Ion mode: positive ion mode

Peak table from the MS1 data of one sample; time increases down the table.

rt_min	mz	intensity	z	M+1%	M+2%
12.89	1017.456	1.5e1	-	-	-
12.90	491.244	5.7e1	-	-	-
12.90	473.136	2.4e1	-	-	-
12.90	154.963	2.0e1	-	-	-
12.91	548.326	5.0e1	-	-	-
12.91	112.518	2.0e1	-	-	-
12.92	186.974	3.2e1	-	-	-
12.92	532.242	2.5e1	-	-	-
12.92	302.974	1.5e1	-	-	-
12.94	115.970	3.4e1	-	-	-
12.95	111.525	4.2e1	-	-	-
12.95	223.983	1.8e1	-	-	-
12.96	340.347	2.7e1	-	-	-
12.97	503.238	2.3e1	-	-	-
12.98	334.298	3.6e1	-	-	-
12.99	182.970	3.1e1	-	-	-
12.99	547.295	2.6e1	-	-	-
13.00	581.275	2.1e1	-	-	-
13.01	511.335	2.4e1	-	-	-
13.01	545.343	2.9e1	-	-	-
13.01	747.374	2.8e1	-	-	-
13.01	813.398	1.7e1	-	-	-
13.02	900.408	4.5e1	-	-	-
13.02	926.354	4.4e1	-	-	-
13.02	271.181	3.1e1	-	-	-
13.02	273.066	2.4e1	-	-	-
13.02	340.338	2.0e1	-	-	-
13.02	856.452	1.7e1	-	-	-
13.02	241.882	1.6e1	-	-	-
13.02	976.350	1.6e1	-	-	-
13.03	901.906	6.8e1	2	100	-
13.03	622.329	6.6e1	-	-	-
13.03	464.195	5.8e1	-	-	-
13.03	269.077	1.7e1	-	-	-
13.04	271.074	5.4e1	-	-	-
13.04	303.675	4.5e1	-	-	-
13.04	892.497	2.7e1	-	-	-
13.04	903.412	2.6e1	-	-	-
13.04	714.413	2.4e1	-	-	-
13.04	968.385	1.9e1	-	-	-
